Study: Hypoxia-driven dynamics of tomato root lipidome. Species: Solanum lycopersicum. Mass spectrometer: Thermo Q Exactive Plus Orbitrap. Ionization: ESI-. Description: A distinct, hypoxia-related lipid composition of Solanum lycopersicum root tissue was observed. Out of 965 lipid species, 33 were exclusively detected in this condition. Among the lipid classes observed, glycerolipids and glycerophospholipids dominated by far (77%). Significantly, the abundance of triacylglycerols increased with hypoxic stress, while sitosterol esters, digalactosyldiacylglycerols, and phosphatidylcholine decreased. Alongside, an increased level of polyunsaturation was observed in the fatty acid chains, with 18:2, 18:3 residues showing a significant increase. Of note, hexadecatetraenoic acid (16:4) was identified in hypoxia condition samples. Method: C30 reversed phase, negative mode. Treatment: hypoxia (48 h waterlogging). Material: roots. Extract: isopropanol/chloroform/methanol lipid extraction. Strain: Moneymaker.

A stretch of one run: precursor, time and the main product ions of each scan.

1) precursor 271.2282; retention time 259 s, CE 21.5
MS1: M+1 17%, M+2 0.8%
m/z (Th)  height
225.2224  2
271.2281  100

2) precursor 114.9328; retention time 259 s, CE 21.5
m/z (Th)  height
68.9942  9
97.9298  11
99.9244  79
114.9328  100

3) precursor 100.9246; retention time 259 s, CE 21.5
m/z (Th)  height
99.9244  34
100.9020  1
100.9247  29
100.9322  100

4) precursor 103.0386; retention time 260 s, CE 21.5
m/z (Th)  height
57.0331  81
99.9244  41
100.9244  100
103.0386  55

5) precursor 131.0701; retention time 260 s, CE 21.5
m/z (Th)  height
70.9010  22
70.9045  5
75.9427  4
85.0645  12
87.0437  26
98.9378  9
99.9244  39
113.0229  5
113.9250  100
116.9752  3
131.0701  20

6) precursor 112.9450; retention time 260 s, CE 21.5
m/z (Th)  height
68.9943  100
69.3226  3

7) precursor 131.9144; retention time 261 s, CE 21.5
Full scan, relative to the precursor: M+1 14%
m/z (Th)  height
99.9242  7
100.9321  6
115.9194  100

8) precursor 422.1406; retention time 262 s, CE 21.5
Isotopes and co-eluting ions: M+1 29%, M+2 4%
m/z (Th)  height
99.9244  84
100.9322  25
115.9194  53
116.9272  7
144.9224  52
308.0719  2
359.1322  5
373.1122  3
377.1427  100
391.1203  4

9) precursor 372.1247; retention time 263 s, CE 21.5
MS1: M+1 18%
m/z (Th)  height
57.9776  5
61.9281  5
98.0319  5
99.9243  56
100.9324  18
115.9191  38
116.9193  12
144.9222  43
179.8451  5
327.1270  100

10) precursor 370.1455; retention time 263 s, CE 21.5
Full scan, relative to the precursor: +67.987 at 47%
m/z (Th)  height
70.9026  26
92.9471  6
99.9244  100
101.8588  6
121.1133  5

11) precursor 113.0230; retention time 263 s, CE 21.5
m/z (Th)  height
68.9943  100

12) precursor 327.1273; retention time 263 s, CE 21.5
m/z (Th)  height
75.0071  2
83.0485  1
99.9244  2
115.9192  2
116.9274  11
327.1272  100

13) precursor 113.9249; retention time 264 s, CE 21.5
m/z (Th)  height
68.9943  24
69.9976  22
93.0911  1
97.9299  12
113.9249  100

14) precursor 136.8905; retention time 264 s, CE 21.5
m/z (Th)  height
93.0333  13
108.0196  2
121.0727  2
136.8905  100

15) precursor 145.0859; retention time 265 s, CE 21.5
m/z (Th)  height
83.0486  2
99.9241  8
100.9322  75
101.0593  3
101.9323  7
115.9194  100
116.9195  11
116.9273  5

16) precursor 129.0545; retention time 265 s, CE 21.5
m/z (Th)  height
61.0614  19
84.9373  24
84.9839  24
85.0281  71
97.9301  24
99.9244  100
108.1139  21
111.8581  22
129.0542  45

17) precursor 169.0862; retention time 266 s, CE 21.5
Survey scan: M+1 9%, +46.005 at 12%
m/z (Th)  height
71.0487  10
97.0644  4
125.0592  6
125.0960  100
169.0862  37

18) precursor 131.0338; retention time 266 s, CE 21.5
m/z (Th)  height
57.0329  6
65.9746  4
69.0485  99
85.0644  19
87.0437  67
98.9377  7
99.9244  40
113.0229  6
113.9250  100
131.0338  30

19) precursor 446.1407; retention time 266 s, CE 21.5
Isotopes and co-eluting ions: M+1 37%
m/z (Th)  height
89.9608  10
99.9242  58
100.9320  15
115.9193  35
116.9270  13
144.9223  40
401.1426  100

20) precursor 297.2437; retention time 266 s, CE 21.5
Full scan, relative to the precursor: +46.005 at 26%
m/z (Th)  height
65.0871  3
297.2439  100

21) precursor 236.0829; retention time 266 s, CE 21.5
m/z (Th)  height
79.8783  15
90.0709  15
91.9302  33
103.9188  63
105.1057  15
145.9294  23
146.9372  22
174.0083  40
176.0244  74
178.0402  100
200.8497  18
236.0863  20

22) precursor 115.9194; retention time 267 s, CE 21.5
m/z (Th)  height
70.9001  2
99.9244  12
115.9194  100

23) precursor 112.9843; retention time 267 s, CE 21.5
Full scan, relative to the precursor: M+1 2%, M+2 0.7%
m/z (Th)  height
68.9943  100
112.9843  10

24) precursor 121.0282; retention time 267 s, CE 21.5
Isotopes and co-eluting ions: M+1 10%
m/z (Th)  height
59.9963  1
94.0286  2
117.9562  1
121.0283  100

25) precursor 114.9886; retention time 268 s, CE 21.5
m/z (Th)  height
68.9942  7
97.9299  8
99.9244  100

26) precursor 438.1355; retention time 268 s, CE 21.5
m/z (Th)  height
65.9533  9
69.9867  100
99.9244  42
115.9192  43
144.9223  44
197.0112  10
393.1390  52

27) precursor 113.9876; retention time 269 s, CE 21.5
m/z (Th)  height
68.9943  100
69.9977  98
97.9299  67
113.9874  21

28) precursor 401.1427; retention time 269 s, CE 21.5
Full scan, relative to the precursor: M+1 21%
m/z (Th)  height
52.9903  1
99.9244  1
116.9272  15
204.8184  1
264.8998  1
283.7811  2
399.0716  1
401.1425  100

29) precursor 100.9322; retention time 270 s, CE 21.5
m/z (Th)  height
70.2834  3
100.9322  100

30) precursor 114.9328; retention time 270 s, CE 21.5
m/z (Th)  height
68.9942  10
71.0486  2
97.9301  8
99.9244  79
114.9328  100

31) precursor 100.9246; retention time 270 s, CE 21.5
m/z (Th)  height
99.9244  30
100.9247  29
100.9322  100
100.9650  1

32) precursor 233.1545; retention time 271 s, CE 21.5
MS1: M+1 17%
m/z (Th)  height
65.0806  1
68.0038  1
71.9212  1
83.0488  1
95.9701  1
154.0119  1
159.0642  1
188.9412  1
233.1544  100

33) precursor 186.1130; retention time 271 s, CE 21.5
m/z (Th)  height
69.0036  91
99.9244  4
125.0959  78
142.8971  8
158.8919  7
186.1126  100

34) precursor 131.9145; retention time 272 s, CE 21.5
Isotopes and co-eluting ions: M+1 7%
m/z (Th)  height
99.9244  9
100.9321  6
115.9194  100

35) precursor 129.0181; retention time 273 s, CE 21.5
m/z (Th)  height
84.9839  21
85.0278  61
99.9243  100
122.0341  22
129.0180  33

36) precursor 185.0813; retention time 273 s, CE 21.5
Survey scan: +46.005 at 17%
m/z (Th)  height
66.9331  7
68.8785  8
99.9249  12
123.0798  15
125.0958  18
140.8989  28
141.0910  100
156.8932  44
185.0813  62

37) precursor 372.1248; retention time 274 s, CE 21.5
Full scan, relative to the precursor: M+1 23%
m/z (Th)  height
99.9243  61
100.9321  15
115.9193  30
144.9223  46
153.1996  5
174.8929  6
327.1273  100
365.2743  6

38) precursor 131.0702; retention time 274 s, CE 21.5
m/z (Th)  height
85.0644  7
87.0438  16
98.9376  5
99.9243  42
113.9249  100
131.0700  20

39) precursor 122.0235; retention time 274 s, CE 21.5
m/z (Th)  height
50.9764  7
59.9324  7
70.8996  14
70.9037  25
93.9833  8
94.0282  30
97.0915  8
122.0233  100

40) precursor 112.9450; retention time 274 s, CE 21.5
m/z (Th)  height
68.9943  100

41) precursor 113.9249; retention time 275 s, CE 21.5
m/z (Th)  height
68.9943  19
69.9976  18
97.9298  12
113.9250  100

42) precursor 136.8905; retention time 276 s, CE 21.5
m/z (Th)  height
53.0057  2
72.0086  2
93.0331  12
136.8905  100

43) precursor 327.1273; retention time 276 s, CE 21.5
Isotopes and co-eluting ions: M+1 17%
m/z (Th)  height
70.8950  1
75.0070  2
83.0488  2
99.9245  1
115.9197  2
116.9273  11
164.1542  1
283.1365  2
327.1273  100

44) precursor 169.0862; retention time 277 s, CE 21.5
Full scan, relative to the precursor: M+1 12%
m/z (Th)  height
64.9493  4
71.0487  5
100.0091  4
125.0596  11
125.0959  100
169.0863  40

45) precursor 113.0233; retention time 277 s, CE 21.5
m/z (Th)  height
68.9943  100

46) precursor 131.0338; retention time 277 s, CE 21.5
m/z (Th)  height
50.0615  4
85.0643  10
87.0437  22
98.9377  6
99.9244  45
109.8730  4
112.8713  4
113.9249  100
131.0337  7

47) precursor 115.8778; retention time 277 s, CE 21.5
m/z (Th)  height
99.9244  100
115.8771  5

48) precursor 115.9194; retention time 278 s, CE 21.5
m/z (Th)  height
70.9000  2
99.9243  12
115.9194  100

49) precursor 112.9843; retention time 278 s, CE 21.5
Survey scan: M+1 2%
m/z (Th)  height
68.9943  100
112.9842  10

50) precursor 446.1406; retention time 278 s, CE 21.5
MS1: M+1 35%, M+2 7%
m/z (Th)  height
61.0492  2
99.9243  61
100.9323  18
115.9193  30
116.9273  6
137.9782  3
144.9224  54
313.7846  3
314.9255  3
347.2265  3
384.1393  4
401.1426  100
402.1485  4
420.1072  3

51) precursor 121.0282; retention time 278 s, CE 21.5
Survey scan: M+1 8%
m/z (Th)  height
53.0050  1
94.0279  1
95.9336  1
101.9907  1
121.0282  100

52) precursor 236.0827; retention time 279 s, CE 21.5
m/z (Th)  height
85.9601  13
87.9235  23
103.9188  75
145.9295  26
159.1817  14
174.0088  19
176.0241  73
178.0403  100
236.0839  32

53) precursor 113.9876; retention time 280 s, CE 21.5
m/z (Th)  height
68.9943  100
69.9976  85
97.9299  53
113.9877  12

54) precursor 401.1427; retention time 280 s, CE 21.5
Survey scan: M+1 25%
m/z (Th)  height
52.9640  1
100.9318  1
115.9192  1
116.9272  16
174.0143  1
192.1952  1
258.0031  1
283.7814  3
293.2243  1
357.1535  1
401.1425  100

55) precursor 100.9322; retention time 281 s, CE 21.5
m/z (Th)  height
99.9244  26
100.9247  26
100.9322  100
100.9642  1

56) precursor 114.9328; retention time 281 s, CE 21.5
m/z (Th)  height
68.9943  9
97.9298  12
99.9244  76
114.9328  100

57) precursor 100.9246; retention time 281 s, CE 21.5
m/z (Th)  height
83.9293  2
100.9247  100

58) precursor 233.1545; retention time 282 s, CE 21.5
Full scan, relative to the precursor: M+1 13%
m/z (Th)  height
50.0625  1
83.0486  1
99.0072  1
129.0176  1
145.8159  1
147.8685  1
159.0662  1
188.9423  1
233.1543  100

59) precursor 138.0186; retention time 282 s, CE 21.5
m/z (Th)  height
65.0101  5
88.8797  4
108.0202  11
108.8585  5
111.0070  6
138.0185  100

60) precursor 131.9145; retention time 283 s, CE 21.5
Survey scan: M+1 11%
m/z (Th)  height
99.9244  7
100.9323  6
115.9194  100

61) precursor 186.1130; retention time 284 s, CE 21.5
m/z (Th)  height
70.0402  29
99.9243  5
125.0959  60
142.8976  5
158.8920  9
166.0212  3
176.0599  4
186.1126  100

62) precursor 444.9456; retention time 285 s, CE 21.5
m/z (Th)  height
55.1570  21
69.0660  18
70.2720  18
70.3595  100
70.3637  51
74.2412  25
84.2413  18
97.2678  19

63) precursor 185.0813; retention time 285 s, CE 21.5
m/z (Th)  height
76.0667  11
99.9244  24
109.8940  9
125.0958  24
140.8988  45
141.0537  12
141.0908  100
156.8940  51
160.0924  10
166.0329  9
185.0815  98
